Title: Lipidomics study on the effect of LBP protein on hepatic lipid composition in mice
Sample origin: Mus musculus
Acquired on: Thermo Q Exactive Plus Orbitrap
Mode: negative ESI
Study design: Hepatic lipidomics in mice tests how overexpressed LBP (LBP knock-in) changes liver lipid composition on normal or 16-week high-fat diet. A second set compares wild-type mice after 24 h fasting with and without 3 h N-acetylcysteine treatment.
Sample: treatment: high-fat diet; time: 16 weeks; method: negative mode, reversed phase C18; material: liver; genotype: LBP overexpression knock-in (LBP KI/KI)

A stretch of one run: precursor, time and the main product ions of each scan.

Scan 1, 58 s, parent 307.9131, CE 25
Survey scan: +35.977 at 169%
# mass/charge  Relative intensity
128.0335  100

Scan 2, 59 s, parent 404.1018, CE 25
# mass/charge  Relative intensity
91.0164  23
92.9260  25
124.0053  63
160.0594  100
175.8661  22
255.8973  25
268.0761  35
294.8675  23
367.9218  52

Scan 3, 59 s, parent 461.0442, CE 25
# mass/charge  Relative intensity
101.0220  5
118.0492  11
118.9289  100
119.0332  7
119.0526  5
143.0334  4
157.0098  5
161.0435  16
179.0540  6
221.0650  7
294.9966  19
377.0815  22

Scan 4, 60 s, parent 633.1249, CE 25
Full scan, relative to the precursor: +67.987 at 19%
# mass/charge  Relative intensity
101.0226  24
128.9581  27
143.0338  11
161.0440  85
167.8854  7
179.0539  25
221.0646  12
281.0871  7
305.0252  16
341.1061  13
383.1165  100
467.0816  33
601.2913  7

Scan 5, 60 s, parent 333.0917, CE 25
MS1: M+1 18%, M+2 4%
# mass/charge  Relative intensity
89.0227  100
200.0544  6
243.0603  32

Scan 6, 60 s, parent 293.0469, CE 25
# mass/charge  Relative intensity
89.0226  10
112.9838  100
124.0052  9
157.0103  11
221.1533  8
236.1032  11
243.0813  4

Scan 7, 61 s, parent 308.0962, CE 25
# mass/charge  Relative intensity
124.0056  11
128.0335  100

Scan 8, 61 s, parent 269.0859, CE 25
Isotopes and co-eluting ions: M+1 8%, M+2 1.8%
# mass/charge  Relative intensity
89.0227  100

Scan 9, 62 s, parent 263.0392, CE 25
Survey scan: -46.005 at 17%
# mass/charge  Relative intensity
89.0227  100
99.0070  7
101.0228  15
112.9862  19
113.0225  10
119.0331  9
142.9968  36
147.0657  5
151.0243  24
173.0073  22

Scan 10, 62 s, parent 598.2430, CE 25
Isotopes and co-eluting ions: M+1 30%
# mass/charge  Relative intensity
514.2809  100

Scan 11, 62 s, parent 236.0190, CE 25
# mass/charge  Relative intensity
124.0055  100
236.0192  5

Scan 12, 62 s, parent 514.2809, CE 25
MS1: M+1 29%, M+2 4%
# mass/charge  Relative intensity
128.5665  1
514.2806  100

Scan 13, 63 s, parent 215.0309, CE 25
# mass/charge  Relative intensity
89.0227  100
103.0385  64

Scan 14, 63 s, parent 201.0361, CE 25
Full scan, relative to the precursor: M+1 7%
# mass/charge  Relative intensity
89.0226  100
201.0361  11

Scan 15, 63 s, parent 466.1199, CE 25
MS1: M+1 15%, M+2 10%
# mass/charge  Relative intensity
124.0055  100

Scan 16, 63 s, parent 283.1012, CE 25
# mass/charge  Relative intensity
103.0383  46
151.0242  100

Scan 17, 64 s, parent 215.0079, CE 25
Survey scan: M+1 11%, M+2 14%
# mass/charge  Relative intensity
89.0228  1
103.0383  1
215.0079  100

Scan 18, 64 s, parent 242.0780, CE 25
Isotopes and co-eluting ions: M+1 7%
# mass/charge  Relative intensity
78.9573  10
89.0226  3
130.0491  2
152.9940  12
168.0412  35
171.0047  4
181.1572  3
225.1478  8
242.0780  100

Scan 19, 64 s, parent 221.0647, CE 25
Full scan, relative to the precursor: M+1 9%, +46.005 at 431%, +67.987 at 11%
# mass/charge  Relative intensity
83.0121  11
85.0278  29
87.0070  11
89.0227  8
99.0071  10
101.0227  100
113.0226  27
129.0174  4
131.0331  18
161.0433  6
221.0645  96

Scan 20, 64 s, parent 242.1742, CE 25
# mass/charge  Relative intensity
78.9573  19
89.0229  6
130.0493  4
152.9939  23
168.0412  69
171.0044  7
181.1578  6
225.1475  15
242.1741  100

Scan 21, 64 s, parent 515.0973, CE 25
# mass/charge  Relative intensity
89.0227  100
172.9839  40

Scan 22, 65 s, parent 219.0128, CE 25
# mass/charge  Relative intensity
83.0484  7
89.0227  100
91.0269  6
99.0069  4
111.0069  4
129.0175  13
135.0292  9
145.0495  6
145.0584  6
151.0243  21
172.9749  30
190.9854  22

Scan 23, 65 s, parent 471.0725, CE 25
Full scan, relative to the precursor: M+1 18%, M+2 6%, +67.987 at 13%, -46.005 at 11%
# mass/charge  Relative intensity
89.0229  8
101.0227  10
113.0229  4
128.9577  100
143.0335  6
161.0435  35
179.0545  12
221.0651  22
305.0255  23
341.1071  5

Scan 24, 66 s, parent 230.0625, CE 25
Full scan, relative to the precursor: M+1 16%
# mass/charge  Relative intensity
89.0226  29
118.0491  100
186.0370  5
230.0632  22

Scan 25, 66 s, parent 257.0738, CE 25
# mass/charge  Relative intensity
89.0227  33
125.0448  7
127.0499  4
129.0539  17
145.0599  100
172.9841  5
195.1368  12
197.0255  4
213.1470  12
227.1060  5
239.1264  6
257.0763  16

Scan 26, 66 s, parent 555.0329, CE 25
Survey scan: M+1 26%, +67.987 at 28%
# mass/charge  Relative intensity
101.0225  29
128.9579  100
155.9809  23
161.0437  38
228.2370  44
267.0719  34
305.0259  31
335.0586  31
537.6891  23

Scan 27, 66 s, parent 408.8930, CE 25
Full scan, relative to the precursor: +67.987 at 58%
# mass/charge  Relative intensity
89.0170  9
89.0225  53
112.9839  24
126.9993  9
141.0146  9
143.0334  9
157.0100  100
157.0337  8
161.0433  8
172.9838  19
221.0643  16
289.0519  19
333.9068  8

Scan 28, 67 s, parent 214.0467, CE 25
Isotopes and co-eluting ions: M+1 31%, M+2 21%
# mass/charge  Relative intensity
78.9573  8
88.0386  3
130.0857  3
140.0100  39
146.0443  2
146.0634  4
152.9938  17
153.1259  2
197.1162  2
214.0466  100

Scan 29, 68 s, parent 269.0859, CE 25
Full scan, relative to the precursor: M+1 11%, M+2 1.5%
# mass/charge  Relative intensity
89.0227  100

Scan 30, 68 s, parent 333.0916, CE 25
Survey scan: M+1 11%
# mass/charge  Relative intensity
89.0227  100
112.9838  9
200.0542  5
243.0604  30

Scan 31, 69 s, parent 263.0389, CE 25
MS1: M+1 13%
# mass/charge  Relative intensity
89.0227  100
99.0071  8
101.0226  11
112.9863  13
113.0226  8
119.0331  7
135.0291  8
142.9966  29
147.0656  9
151.0244  32
173.0069  19
190.9848  7
195.0488  8
233.0845  5

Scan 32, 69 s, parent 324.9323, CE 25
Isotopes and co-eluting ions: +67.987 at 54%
# mass/charge  Relative intensity
89.0227  100
112.9840  10
145.0602  27
157.0099  90
172.9848  8
228.7588  7
267.0708  11

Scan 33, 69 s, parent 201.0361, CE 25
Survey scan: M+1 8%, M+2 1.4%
# mass/charge  Relative intensity
89.0227  100
201.0362  11

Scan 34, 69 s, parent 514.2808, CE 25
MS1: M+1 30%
# mass/charge  Relative intensity
128.5666  1
227.1411  1
514.2806  100

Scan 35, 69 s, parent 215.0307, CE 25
# mass/charge  Relative intensity
214.9583  1
215.0078  100
215.0461  1
215.0555  1
215.1259  1

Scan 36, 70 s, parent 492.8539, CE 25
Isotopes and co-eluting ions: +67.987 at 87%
# mass/charge  Relative intensity
89.0227  57
112.9836  21
136.9864  12
157.0098  100
161.9297  14
172.9844  30
201.7851  15
231.7406  18
408.2811  78
408.3316  17
445.2850  15

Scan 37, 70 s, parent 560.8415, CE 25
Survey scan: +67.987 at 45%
# mass/charge  Relative intensity
89.0227  25
112.9841  32
157.0100  100
172.9843  8
229.8192  14
297.0347  10
308.9553  10

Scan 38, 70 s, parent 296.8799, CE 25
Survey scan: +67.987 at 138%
# mass/charge  Relative intensity
85.0114  7
117.0539  15
128.9577  100
145.0603  21

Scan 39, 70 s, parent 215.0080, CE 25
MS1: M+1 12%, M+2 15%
# mass/charge  Relative intensity
214.9593  1
215.0079  100
215.0561  1
215.1253  1

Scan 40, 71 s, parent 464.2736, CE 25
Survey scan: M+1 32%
# mass/charge  Relative intensity
76.1814  5
85.4839  7
89.0226  100
139.2037  6
147.3855  6
160.0985  6

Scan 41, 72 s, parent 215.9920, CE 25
# mass/charge  Relative intensity
89.0227  2
104.0336  5
144.0070  2
148.0419  1
215.9913  100

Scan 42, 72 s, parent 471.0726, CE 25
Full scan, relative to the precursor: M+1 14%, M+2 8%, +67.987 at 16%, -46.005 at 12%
# mass/charge  Relative intensity
89.0227  10
101.0228  10
113.0226  7
121.1466  4
128.9576  100
143.0322  5
161.0435  33
168.0393  4
174.9532  6
179.0546  11
218.9801  26
221.0647  28
305.0264  23
336.0983  5

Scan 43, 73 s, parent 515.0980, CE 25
# mass/charge  Relative intensity
89.0227  100
128.8283  14
138.0996  11
172.9841  36
262.8460  13
263.0052  17
365.3261  12
453.1325  11

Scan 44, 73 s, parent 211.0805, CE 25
# mass/charge  Relative intensity
85.0276  2
89.0225  7
99.0068  2
101.0228  18
113.0225  2
115.0373  2
119.0331  4
126.9029  2
131.0327  3
149.0437  2
167.1059  4
167.1419  10
193.0690  9
211.0798  100

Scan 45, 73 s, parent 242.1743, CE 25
# mass/charge  Relative intensity
78.9572  32
89.0226  5
152.9938  34
168.0411  100
171.0048  9
181.1578  5
225.1478  15
242.1738  88

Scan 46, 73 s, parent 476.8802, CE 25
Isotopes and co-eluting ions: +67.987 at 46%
# mass/charge  Relative intensity
89.0227  44
105.0863  16
110.9374  19
112.9840  30
133.0750  18
157.0099  100

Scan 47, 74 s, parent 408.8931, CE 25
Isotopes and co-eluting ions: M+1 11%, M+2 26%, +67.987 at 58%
# mass/charge  Relative intensity
89.0227  58
112.9839  12
144.8973  6
153.1750  6
157.0099  100
172.9844  17
221.0638  8
257.1901  6

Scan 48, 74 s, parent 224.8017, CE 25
# mass/charge  Relative intensity
88.9697  1
89.0227  12
96.9584  1
101.0225  2
112.9840  5
113.0226  2
119.0333  1
126.9033  7
131.0105  6
157.0103  4
179.0541  1
181.1225  2
181.1591  1
224.8015  100

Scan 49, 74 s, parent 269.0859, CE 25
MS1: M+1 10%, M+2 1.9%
# mass/charge  Relative intensity
89.0227  100

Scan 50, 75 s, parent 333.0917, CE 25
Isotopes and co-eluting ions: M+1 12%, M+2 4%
# mass/charge  Relative intensity
89.0227  100
112.9839  12
200.0545  4
243.0603  31
265.1462  6

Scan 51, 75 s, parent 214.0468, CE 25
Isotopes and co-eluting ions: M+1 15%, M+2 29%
# mass/charge  Relative intensity
78.9573  9
88.0387  2
130.0595  2
140.0100  43
146.0443  4
146.0629  8
152.9935  12
170.1253  2
214.0465  100

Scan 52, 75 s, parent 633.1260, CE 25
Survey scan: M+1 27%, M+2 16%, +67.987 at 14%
# mass/charge  Relative intensity
101.0229  24
128.9581  64
161.0439  59
179.0536  15
305.0259  15
383.1155  100
425.1223  16
442.7551  14
467.0782  28
562.6356  16

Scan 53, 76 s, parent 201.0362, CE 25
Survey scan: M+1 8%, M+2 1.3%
# mass/charge  Relative intensity
89.0226  100
201.0362  11

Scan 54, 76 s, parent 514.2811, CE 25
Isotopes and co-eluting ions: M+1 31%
# mass/charge  Relative intensity
89.0225  1
110.9344  1
172.9842  1
210.2593  1
227.1270  1
514.2809  100

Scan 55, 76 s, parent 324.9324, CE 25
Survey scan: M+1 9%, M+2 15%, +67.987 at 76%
# mass/charge  Relative intensity
89.0227  100
112.9838  9
128.8450  5
144.9574  10
145.0599  25
157.0098  97
168.0254  6
172.9836  6
228.7499  8
267.0728  6
277.8922  6

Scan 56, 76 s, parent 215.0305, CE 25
# mass/charge  Relative intensity
214.9583  1
215.0078  100
215.0467  1
215.0561  1
215.1257  1

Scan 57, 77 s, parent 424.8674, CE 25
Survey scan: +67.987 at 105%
# mass/charge  Relative intensity
89.0227  100
89.8666  11
101.0223  17
110.9283  10
119.0331  11
128.9577  14
144.9576  10
145.0602  12
161.0441  21
172.9841  84
188.9469  28
217.2672  11
221.0642  41
315.6753  10

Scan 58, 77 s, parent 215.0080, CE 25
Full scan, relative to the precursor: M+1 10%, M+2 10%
# mass/charge  Relative intensity
215.0079  100
215.0468  1
215.0568  1
215.1262  1

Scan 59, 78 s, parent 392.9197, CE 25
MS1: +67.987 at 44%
# mass/charge  Relative intensity
89.0225  29
111.9293  6
112.9839  16
141.0705  6
157.0101  100
158.0269  6
228.9685  14
265.1456  18

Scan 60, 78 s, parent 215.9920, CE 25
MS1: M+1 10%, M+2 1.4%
# mass/charge  Relative intensity
89.0225  1
104.0335  4
144.0073  2
215.9915  100
